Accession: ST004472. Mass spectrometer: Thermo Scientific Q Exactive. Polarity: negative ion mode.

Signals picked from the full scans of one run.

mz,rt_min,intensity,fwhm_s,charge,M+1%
269.139,2.90,1.4e5,11,-,-
503.338,2.90,1.4e5,5,-,-
241.108,2.90,1.3e5,15,-,-
209.118,2.90,1.3e5,9,-,-
317.153,2.90,1.0e5,4,-,-
446.202,2.90,5.5e5,6,-,-
185.118,2.90,2.0e5,6,-,-
185.082,2.90,1.8e5,8,-,-
365.196,2.90,1.2e5,8,-,-
113.061,2.90,1.1e5,9,-,-
279.160,2.90,1.1e5,6,-,-
86.025,2.90,1.1e5,162,-,-
514.647,2.91,4.1e5,3,1,30
574.268,2.91,3.3e5,4,1,31
140.919,2.91,2.8e5,7,-,-
297.170,2.91,1.7e5,7,-,-
462.195,2.91,1.6e5,7,-,-
492.362,2.91,1.5e5,4,-,-
157.087,2.91,1.4e5,8,-,-
171.066,2.91,1.1e5,6,-,-
96.045,2.91,6.1e5,12,-,-
405.286,2.91,3.1e5,5,1,22
135.045,2.91,2.8e5,10,-,-
535.196,2.91,1.7e5,5,-,-
112.985,2.91,1.2e5,11,-,-
317.176,2.91,9.9e4,5,-,-
270.617,2.92,4.6e5,6,2,44
241.039,2.92,3.2e5,4,-,-
136.016,2.92,1.2e5,5,-,-
171.102,2.92,6.0e5,8,1,16
491.358,2.92,5.4e5,4,-,-
209.045,2.92,2.9e5,4,-,-
389.052,2.92,1.6e5,4,-,-
434.200,2.92,1.6e5,7,-,-
215.092,2.92,9.8e4,10,-,-
243.171,2.92,9.8e4,5,-,-
151.040,2.93,3.8e5,10,-,-
287.150,2.93,1.9e5,4,-,-
311.223,2.93,1.4e5,4,-,-
97.066,2.93,1.2e5,4,-,-
325.166,2.93,1.1e5,10,-,-
147.066,2.93,3.5e5,12,-,-
260.104,2.93,3.2e5,6,-,-
127.076,2.93,1.6e5,6,-,-
271.625,2.94,5.5e5,5,2,32
479.373,2.94,4.5e5,4,1,36
206.082,2.94,3.1e5,5,-,-
199.097,2.94,1.2e5,9,-,-
467.337,2.94,1.0e5,4,-,-
492.125,2.94,9.9e4,4,-,-
436.216,2.94,2.6e5,6,-,-
490.126,2.94,1.1e5,4,-,-
239.092,2.94,1.0e5,9,-,-
365.015,2.95,1.3e5,3,-,-
146.024,2.95,2.4e5,6,-,-
277.015,2.95,1.5e5,4,-,-
132.900,2.96,1.1e5,4,-,-
412.216,2.96,6.2e5,5,1,25
439.283,2.96,4.9e5,4,1,23
166.062,2.96,2.5e5,5,-,-
504.242,2.96,2.0e5,5,1,33
345.164,2.96,1.2e5,7,-,-
549.212,2.96,1.1e5,6,1,37
408.184,2.97,5.8e5,4,1,22
136.891,2.97,5.7e5,4,-,-
135.894,2.97,2.0e5,3,-,-
194.057,2.98,2.1e5,5,-,-
192.066,2.98,8.0e5,6,-,-
200.050,2.98,1.6e5,11,-,-
353.013,2.99,3.2e5,4,1,23
160.043,2.99,2.0e5,7,-,-
400.180,2.99,2.0e5,6,-,-
150.056,2.99,1.3e5,4,-,-
299.026,2.99,3.5e5,6,-,-
451.213,2.99,2.5e5,4,1,42
384.185,2.99,2.4e5,5,-,-
333.091,2.99,2.2e5,9,-,-
228.044,2.99,1.3e5,7,-,-
410.152,2.99,1.2e5,3,-,-
231.124,3.00,1.4e5,5,-,-
401.231,3.00,1.2e5,2,-,-
301.121,3.00,1.2e5,5,-,-
344.149,3.00,1.9e5,4,-,-
343.142,3.00,1.9e5,3,-,-
399.679,3.00,1.8e5,4,-,-
428.172,3.00,1.5e5,4,-,-
353.233,3.00,1.4e5,13,-,-
361.182,3.00,1.1e5,3,-,-
454.227,3.00,1.1e5,5,-,-
318.134,3.00,1.1e5,4,-,-
278.153,3.00,1.1e5,3,-,-
283.191,3.00,1.1e5,6,-,-
295.155,3.00,9.7e4,7,-,-
285.207,3.01,5.0e5,4,1,18
101.061,3.01,4.0e5,173,-,-
620.335,3.01,3.7e5,5,1,35
474.147,3.01,2.8e5,4,-,-
605.366,3.01,2.6e5,4,-,-
540.330,3.01,2.5e5,5,1,37
502.282,3.01,2.4e5,3,-,-
